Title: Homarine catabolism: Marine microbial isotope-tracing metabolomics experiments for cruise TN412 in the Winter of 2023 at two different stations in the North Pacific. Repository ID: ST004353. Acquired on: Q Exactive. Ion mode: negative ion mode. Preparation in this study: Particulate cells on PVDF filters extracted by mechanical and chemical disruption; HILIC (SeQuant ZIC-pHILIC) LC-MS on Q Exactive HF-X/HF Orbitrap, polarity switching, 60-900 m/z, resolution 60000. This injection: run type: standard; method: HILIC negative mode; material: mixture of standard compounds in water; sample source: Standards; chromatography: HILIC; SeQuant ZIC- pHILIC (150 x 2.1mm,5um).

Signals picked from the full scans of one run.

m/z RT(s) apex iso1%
121.051 29 1.9e5 -
61.001 38 2.1e5 -
61.017 40 2.2e5 -
120.056 41 2.1e5 -
121.051 41 1.8e5 -
61.987 44 3.6e6 -
80.964 44 3.8e5 -
214.080 46 1.8e5 -
83.024 49 8.7e5 -
107.035 49 4.8e5 -
91.029 49 4.2e5 -
65.013 49 3.4e5 -
92.024 49 2.6e5 -
105.045 49 1.8e5 -
68.013 49 1.8e5 -
80.964 55 4.2e5 -
105.045 60 2.1e5 -
61.987 67 2.7e6 -
61.987 75 2.6e6 -
298.943 79 6.3e5 -
107.035 83 5.5e5 -
65.013 83 4.6e5 -
121.051 83 2.3e5 -
145.051 83 2.3e5 -
120.056 83 2.0e5 -
148.051 83 1.7e5 -
91.029 84 4.9e5 -
132.056 84 3.0e5 -
92.024 84 2.7e5 -
68.013 84 2.0e5 -
82.029 84 2.0e5 -
81.045 84 1.9e5 -
61.987 87 2.6e6 -
94.979 89 5.9e5 -
80.964 89 4.5e5 -
61.987 95 2.5e6 -
94.979 98 5.8e5 -
157.123 101 3.9e5 9
91.029 101 3.6e5 -
65.013 101 3.3e5 -
135.008 101 5.7e6 8
181.050 101 3.5e6 10
91.018 101 4.1e5 -
61.017 101 2.0e5 -
94.979 106 6.0e5 -
94.979 113 6.3e5 -
61.001 113 2.7e5 -
214.080 113 1.8e5 -
61.987 118 2.3e6 -
61.002 119 1.9e5 -
112.985 122 1.2e7 2
68.995 123 3.4e6 -
200.963 124 3.7e5 -
61.017 124 1.8e5 -
80.964 125 4.0e5 -
65.013 127 2.4e5 -
92.024 127 1.7e5 -
61.987 129 2.4e6 -
213.074 129 1.9e5 -
514.285 130 9.3e6 29
61.001 132 2.4e5 -
91.021 134 1.2e6 -
196.028 136 9.1e5 -
237.124 137 6.6e5 14
94.979 139 6.9e5 -
80.964 140 4.1e5 -
94.979 147 6.7e5 -
74.993 147 2.5e5 -
94.979 151 7.0e5 -
83.024 153 5.1e5 -
107.035 153 2.5e5 -
214.080 153 2.2e5 -
91.029 153 2.1e5 -
132.056 153 1.7e5 -
80.964 156 4.5e5 -
83.024 163 4.2e5 -
91.029 163 2.3e5 -
107.035 165 2.4e5 -
61.987 175 2.3e6 -
61.001 179 2.9e5 -
61.987 182 2.4e6 -
125.035 190 2.2e6 6
61.987 193 2.4e6 -
248.973 203 2.1e7 -
61.001 203 3.9e5 -
93.033 203 3.8e5 -
80.964 204 5.5e5 -
123.011 205 1.1e7 3
79.956 206 5.1e5 -
214.081 210 1.9e5 -
272.083 211 2.7e5 -
61.987 212 2.5e6 -
61.017 213 2.2e5 -
83.024 214 9.3e5 -
107.035 214 4.4e5 -
91.029 214 3.4e5 -
65.013 214 3.4e5 -
92.024 214 2.9e5 -
132.056 214 2.8e5 -
120.056 214 1.9e5 -
145.051 214 1.8e5 -
148.062 215 6.3e6 7
249.977 216 4.7e5 -
133.038 216 1.7e5 -
211.058 216 1.7e5 -
61.987 220 2.5e6 -
61.001 220 3.6e5 -
61.987 239 2.2e6 -
144.066 241 2.3e6 7
111.019 241 4.9e5 -
61.987 245 2.5e6 -
80.964 246 4.4e5 -
213.074 247 2.1e5 -
111.019 249 3.0e6 5
61.987 249 2.5e6 -
214.081 250 2.0e5 -
123.011 250 1.9e5 -
83.024 251 3.6e5 -
61.001 255 3.8e5 -
61.017 259 1.9e5 -
214.080 262 1.8e5 -
61.987 262 2.4e6 -
61.987 271 2.2e6 -
61.987 284 2.2e6 -
80.964 287 4.6e5 -
83.024 290 3.0e5 -
135.944 293 1.7e5 -
61.987 295 2.4e6 -
62.996 296 4.3e6 -
109.028 297 2.1e6 7
108.021 297 1.4e6 8
153.018 298 1.5e7 7
80.964 298 3.6e5 -
107.035 298 2.8e5 -
83.024 298 2.6e5 -
266.090 303 2.3e5 -
134.046 305 6.0e6 6
61.987 305 2.3e6 -
61.017 306 2.1e5 -
329.085 308 2.1e5 -
61.001 314 2.6e5 -
376.094 316 4.2e5 14
240.982 320 2.4e5 -
108.995 322 1.5e7 2
79.956 322 1.0e6 -
135.944 328 1.9e5 -
61.987 331 2.0e6 -
153.019 332 2.2e5 -
213.074 336 2.1e5 -
61.001 338 3.2e5 -
214.080 339 1.8e5 -
61.017 340 2.1e5 -
61.995 342 5.4e6 -
101.060 342 1.9e5 -
126.904 343 2.1e7 -
188.905 343 4.2e5 -
276.799 343 2.7e5 -
91.021 346 2.9e5 -
61.001 347 4.2e5 -
61.987 348 2.8e6 -
74.024 349 2.0e5 -
120.056 354 2.5e5 -
105.045 354 2.0e5 -
61.987 354 5.7e6 -
146.965 354 2.1e5 -
65.013 356 2.9e5 -
80.964 357 5.5e5 -
130.050 359 2.0e6 6
61.002 359 2.3e5 -
65.013 362 4.6e5 -
68.013 362 2.5e5 -
145.051 362 1.9e5 -
214.080 365 1.9e5 -
111.019 373 4.3e5 -
166.017 375 1.0e7 -
187.999 375 1.9e5 -
214.081 375 1.8e5 -
107.035 376 6.4e5 -
91.029 376 5.6e5 -
92.024 376 3.7e5 -
132.056 376 3.6e5 -
145.051 376 3.3e5 -
120.056 376 2.3e5 -
68.013 376 2.1e5 -
121.051 376 2.1e5 -
105.045 376 2.1e5 -
81.045 376 2.0e5 -
134.035 376 1.9e5 -
136.051 376 1.9e5 -
148.051 376 1.8e5 -
133.051 376 1.8e5 -
83.024 377 8.6e5 -
82.029 377 2.3e5 -
168.013 378 4.9e5 -
167.020 378 4.2e5 -
214.080 381 1.8e5 -
410.088 383 7.3e5 15
124.051 386 5.5e5 -
61.001 388 4.1e5 -
243.062 389 7.6e5 13
